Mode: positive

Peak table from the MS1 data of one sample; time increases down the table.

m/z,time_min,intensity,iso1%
169.973,5.18,1.8e1,-
158.001,5.18,1.2e1,-
100.505,5.19,1.1e1,-
503.184,5.20,6.7e1,-
477.277,5.20,4.1e1,-
297.222,5.21,3.2e1,-
451.128,5.21,1.3e1,-
113.963,5.22,5.3e1,-
393.191,5.22,2.8e1,-
509.130,5.23,3.0e1,-
209.151,5.23,3.0e1,-
123.039,5.23,1.6e1,-
401.160,5.24,3.9e1,-
861.185,5.26,3.7e1,-
633.069,5.29,2.9e1,-
522.249,5.29,3.9e1,50
1499.341,5.29,2.8e1,-
1478.364,5.29,2.7e1,-
634.088,5.29,1.5e1,-
541.103,5.29,1.2e1,-
1531.272,5.30,6.6e1,-
525.117,5.30,4.1e1,-
766.266,5.30,1.8e1,-
522.240,5.31,7.0e1,28
829.164,5.31,4.9e1,-
515.106,5.31,3.3e1,-
1010.177,5.31,2.2e1,-
999.241,5.32,2.7e1,-
330.067,5.32,1.9e1,-
845.203,5.34,5.6e1,-
301.069,5.34,5.1e1,-
469.031,5.34,2.2e1,-
171.991,5.34,1.5e1,-
100.508,5.34,1.5e1,-
801.205,5.34,1.5e1,-
815.187,5.35,2.3e1,-
393.183,5.35,1.5e1,-
112.014,5.37,2.1e1,-
154.977,5.38,1.6e1,-
114.969,5.38,1.3e1,-
837.252,5.39,1.8e1,-
115.961,5.39,1.7e1,-
111.985,5.39,1.6e1,-
185.115,5.40,2.7e1,-
158.005,5.41,2.0e1,-
169.972,5.41,1.5e1,-
110.017,5.41,1.5e1,-
684.179,5.43,5.5e1,-
111.979,5.43,1.7e1,-
775.188,5.45,1.4e1,-
741.207,5.45,2.8e1,-
100.507,5.45,1.6e1,-
169.976,5.45,1.5e1,-
491.112,5.46,3.2e1,-
742.189,5.46,1.5e1,-
685.173,5.47,4.3e1,-
112.954,5.48,1.5e1,-
141.958,5.49,3.7e1,-
128.948,5.50,5.0e1,-
111.017,5.51,6.0e1,-
745.194,5.51,4.9e1,-
157.998,5.52,1.7e1,-
755.251,5.53,1.5e1,-
711.183,5.54,5.3e1,-
141.959,5.58,4.1e1,-
595.282,5.58,3.1e1,-
112.017,5.58,2.4e1,-
112.962,5.58,1.8e1,-
114.968,5.58,1.2e1,-
171.991,5.59,1.8e1,-
159.969,5.59,1.4e1,-
112.959,5.60,1.2e1,-
169.973,5.62,1.4e1,-
145.934,5.65,1.4e1,-
563.281,5.66,1.6e1,-
141.957,5.67,4.3e1,15
186.956,5.68,4.4e1,-
771.230,5.68,3.4e1,-
804.242,5.68,1.5e1,-
128.951,5.69,6.7e1,-
743.156,5.71,1.7e1,-
595.166,5.71,1.1e1,-
169.978,5.71,1.1e1,-
579.132,5.72,5.4e1,-
711.180,5.73,4.4e1,-
141.962,5.75,4.2e1,-
169.974,5.76,1.8e1,-
655.153,5.76,1.5e1,-
331.075,5.78,4.1e1,-
110.015,5.79,1.7e1,-
613.294,5.80,5.6e1,-
614.311,5.80,1.7e1,-
159.962,5.80,1.4e1,-
635.280,5.81,5.3e1,-
580.153,5.81,1.5e1,-
659.162,5.81,1.4e1,-
451.245,5.82,4.4e1,-
158.000,5.83,1.4e1,-
141.958,5.85,4.4e1,-
111.983,5.85,2.0e1,-
110.018,5.85,1.4e1,-
139.987,5.88,1.3e1,-
113.963,5.89,6.8e1,-
139.035,5.89,4.9e1,-
186.952,5.89,3.1e1,-
237.956,5.90,7.2e1,-
329.978,5.90,5.4e1,-
121.028,5.90,4.1e1,-
233.984,5.90,3.0e1,-
340.131,5.93,1.8e1,-
139.987,5.94,1.3e1,-
112.015,5.95,2.7e1,-
115.968,5.95,1.3e1,-
687.191,5.98,3.7e1,-
745.191,5.98,1.8e1,-
159.960,5.99,1.7e1,-
117.940,5.99,1.2e1,-
145.930,6.00,2.0e1,-
114.969,6.00,1.1e1,-
169.972,6.01,1.5e1,-
112.011,6.02,2.4e1,-
469.111,6.05,5.0e1,-
776.199,6.05,1.3e1,-
141.958,6.05,3.5e1,-
470.104,6.05,1.8e1,-
775.218,6.06,4.1e1,-
112.017,6.06,1.6e1,-
154.987,6.07,1.3e1,-
777.234,6.07,1.1e1,-
111.984,6.09,2.5e1,-
115.961,6.10,1.9e1,-
761.192,6.11,2.1e1,-
353.087,6.11,2.8e1,-
690.194,6.13,4.4e1,-
169.973,6.13,2.4e1,-
110.018,6.14,2.1e1,-
112.963,6.14,1.7e1,-
140.993,6.15,1.1e1,-
145.928,6.16,1.7e1,-
100.506,6.19,2.0e1,-
141.960,6.20,3.4e1,-
112.959,6.20,1.4e1,-
169.973,6.22,1.1e1,-
114.967,6.22,1.2e1,-
115.962,6.23,2.4e1,-
156.966,6.25,1.2e1,-
128.951,6.26,5.7e1,-
111.984,6.27,2.1e1,-
158.002,6.27,1.5e1,-
690.213,6.30,2.8e1,-
711.183,6.30,1.1e1,-
157.998,6.31,1.4e1,-
215.161,6.32,1.8e1,-
126.962,6.32,1.2e1,-
179.140,6.33,6.7e1,-
614.155,6.33,1.5e1,-
257.225,6.33,4.1e1,-
156.966,6.33,1.5e1,-
114.972,6.33,1.3e1,-
301.248,6.34,7.0e1,-
100.505,6.34,1.6e1,-
670.191,6.35,2.3e1,-
171.987,6.35,1.1e1,-
115.966,6.36,1.9e1,-
145.927,6.36,1.7e1,-
448.225,6.37,1.7e1,-
447.213,6.38,4.6e1,-
442.261,6.38,3.0e1,-
141.960,6.40,4.3e1,-
547.281,6.40,2.9e1,-
112.955,6.40,1.8e1,-
281.218,6.40,1.4e1,-
873.172,6.41,4.1e1,-
547.295,6.41,3.0e1,-
139.985,6.41,1.4e1,-
184.985,6.42,1.3e1,-
149.949,6.44,1.3e1,-
749.227,6.44,1.9e1,49
729.200,6.47,5.0e1,-
159.962,6.47,1.3e1,-
114.969,6.47,1.3e1,-
419.095,6.48,5.5e1,-
669.178,6.48,2.0e1,-
110.018,6.48,1.9e1,-
115.966,6.49,1.8e1,-
157.999,6.50,2.1e1,-
241.885,6.53,1.1e1,-
100.505,6.54,1.9e1,-
699.189,6.55,2.3e1,-
141.958,6.57,4.3e1,-
186.955,6.60,5.9e1,-
145.929,6.62,2.0e1,-
315.230,6.63,6.4e1,-
111.981,6.63,2.2e1,-
769.345,6.63,1.9e1,-
531.288,6.63,1.4e1,-
711.360,6.64,1.1e1,-
112.958,6.65,2.4e1,-
157.997,6.66,1.5e1,-
112.016,6.66,3.2e1,-
139.979,6.66,1.3e1,-
241.881,6.68,1.3e1,-
112.014,6.70,3.5e1,14
115.962,6.71,1.8e1,-
111.985,6.72,2.3e1,-
159.960,6.72,1.8e1,-
169.977,6.73,1.9e1,-
139.992,6.74,1.3e1,-
110.018,6.75,2.1e1,-
114.975,6.77,1.2e1,-
100.508,6.78,1.7e1,-
186.958,6.79,5.1e1,-
115.964,6.79,2.5e1,-
112.959,6.82,1.8e1,-
145.932,6.83,2.2e1,-
258.877,6.83,1.3e1,-
154.984,6.84,1.7e1,-
145.925,6.84,1.5e1,-
111.981,6.87,3.0e1,-
110.015,6.90,2.0e1,-
169.982,6.93,1.5e1,-
159.967,6.93,1.2e1,-
111.985,6.95,2.5e1,-
110.019,6.95,2.2e1,-
186.959,6.96,5.7e1,-
285.167,6.97,4.4e1,-
356.094,6.98,1.8e1,-
271.059,6.98,2.4e1,-
599.302,6.99,4.2e1,-
600.316,6.99,1.5e1,-
130.967,7.00,7.0e1,-
557.150,7.01,3.2e1,-
497.139,7.02,6.7e1,32
115.964,7.04,1.9e1,-
114.968,7.04,1.6e1,-
139.989,7.04,1.4e1,-
186.956,7.05,5.7e1,-
112.013,7.05,3.5e1,-
159.963,7.05,1.4e1,-
143.959,7.07,2.2e1,-
112.955,7.07,2.0e1,-
714.050,7.08,4.2e1,-
429.995,7.08,3.3e1,-
111.516,7.08,1.2e1,-
117.939,7.09,1.7e1,-
141.956,7.10,3.5e1,-
139.981,7.11,1.5e1,-
100.507,7.13,2.0e1,-
387.141,7.16,2.6e1,-
177.124,7.16,1.8e1,-
594.273,7.16,1.2e1,-
383.151,7.17,7.3e1,-
149.131,7.17,5.1e1,-
267.065,7.17,2.5e1,-
385.151,7.18,4.4e1,-
159.114,7.18,2.3e1,-
139.985,7.20,1.4e1,-
497.136,7.21,4.9e1,30
115.964,7.21,1.9e1,-
297.219,7.22,2.0e1,-
112.957,7.24,2.1e1,-
159.965,7.24,1.5e1,-
140.996,7.26,1.2e1,-
111.983,7.26,2.6e1,-
154.991,7.26,1.3e1,-
117.933,7.26,1.1e1,-
113.962,7.27,5.9e1,-
141.959,7.27,4.7e1,-
112.952,7.28,1.8e1,-
529.169,7.29,1.2e1,-
165.983,7.29,1.1e1,-
130.965,7.31,6.6e1,-
130.004,7.31,1.2e1,-
114.969,7.31,1.6e1,-
100.508,7.32,2.0e1,-
169.976,7.32,1.9e1,-
111.979,7.34,2.8e1,-
111.515,7.35,1.3e1,-
184.975,7.37,1.7e1,-
114.971,7.37,1.4e1,-
241.882,7.37,2.1e1,-
141.957,7.39,4.8e1,-
401.175,7.41,3.2e1,-
258.886,7.41,1.3e1,-
186.958,7.42,6.0e1,-
396.220,7.42,2.3e1,-
156.965,7.42,1.4e1,-
113.963,7.42,6.7e1,-
145.931,7.44,2.0e1,-
169.974,7.44,1.5e1,-
113.961,7.48,6.7e1,-
110.018,7.48,2.6e1,-
114.974,7.48,1.6e1,-
111.519,7.48,1.3e1,-
186.954,7.50,5.6e1,-
123.116,7.52,1.4e1,-
323.078,7.53,5.7e1,-
169.975,7.53,1.7e1,-
147.114,7.53,5.5e1,-
112.014,7.53,4.0e1,16
283.062,7.53,3.5e1,-
251.124,7.53,2.9e1,-
115.962,7.53,1.7e1,-
287.051,7.53,1.4e1,-
369.197,7.58,1.2e1,-
717.400,7.59,3.8e1,-
149.130,7.59,5.1e1,20
213.148,7.59,3.1e1,-
259.199,7.59,1.4e1,-
481.310,7.60,5.5e1,-
141.956,7.60,3.6e1,-
716.382,7.60,2.4e1,-
385.163,7.61,6.1e1,-
133.104,7.61,2.2e1,-
115.965,7.61,1.6e1,-
110.014,7.64,2.0e1,-
186.950,7.64,4.2e1,-
301.254,7.64,3.2e1,-
139.986,7.64,1.3e1,-
186.956,7.65,4.6e1,-
167.144,7.67,1.3e1,-
113.961,7.68,4.5e1,-
504.206,7.68,3.9e1,-
137.130,7.69,5.2e1,-
750.301,7.69,4.6e1,-
752.302,7.69,3.9e1,41
740.347,7.69,2.3e1,-
761.282,7.69,2.0e1,-
1463.681,7.69,1.3e1,-
749.286,7.70,6.4e1,-
452.219,7.70,6.1e1,-
119.082,7.70,6.0e1,-
280.086,7.70,3.6e1,-
105.066,7.70,3.4e1,-
185.151,7.70,1.5e1,-
115.073,7.70,1.4e1,-
133.099,7.70,5.0e1,-
135.115,7.71,5.7e1,7
270.082,7.71,3.7e1,-
227.121,7.71,3.4e1,-
268.076,7.72,4.4e1,-
111.980,7.72,1.6e1,-
107.081,7.72,1.1e1,-
310.091,7.73,3.2e1,-
115.961,7.76,2.0e1,-
258.887,7.79,1.1e1,-
111.979,7.80,2.7e1,-
158.002,7.81,1.9e1,-
115.963,7.81,2.2e1,-
112.953,7.86,1.7e1,-
186.956,7.86,6.2e1,-
114.969,7.88,1.4e1,-
139.987,7.89,2.1e1,-
602.350,7.91,4.0e1,-
257.226,7.92,4.1e1,-
531.286,7.93,5.1e1,-
283.238,7.93,3.2e1,-
684.241,7.93,1.7e1,-
640.243,7.94,2.5e1,-
159.962,7.94,2.1e1,-
513.286,7.95,1.8e1,-
487.260,7.96,1.6e1,-
111.518,7.96,1.4e1,-
607.299,7.97,7.1e1,-
115.965,7.97,1.8e1,-
639.242,7.98,5.7e1,-
114.965,7.98,1.7e1,-
171.988,7.98,1.6e1,-
143.959,8.01,1.9e1,-
156.964,8.03,1.1e1,-
241.883,8.05,2.3e1,-
117.934,8.05,1.4e1,-
115.964,8.10,2.8e1,-
114.965,8.10,1.3e1,-
186.956,8.11,5.6e1,-
154.987,8.12,1.2e1,-
157.998,8.15,1.7e1,-
141.960,8.18,4.4e1,-
184.981,8.19,1.5e1,-
156.965,8.19,1.2e1,-
141.957,8.19,5.0e1,-
130.965,8.20,6.6e1,-
117.933,8.20,1.3e1,-
149.946,8.20,1.1e1,-
143.962,8.23,1.8e1,-
110.017,8.24,3.1e1,-
171.986,8.25,1.7e1,-
139.985,8.29,2.5e1,-
111.982,8.30,3.5e1,-
128.950,8.30,7.1e1,-
112.956,8.31,1.9e1,-
158.005,8.31,1.5e1,-
141.961,8.34,5.1e1,-
112.014,8.35,4.9e1,-
156.970,8.35,1.7e1,-
169.975,8.36,2.2e1,-
157.996,8.36,1.5e1,-
228.191,8.37,1.9e1,-
115.964,8.38,2.6e1,-
169.971,8.41,2.4e1,-
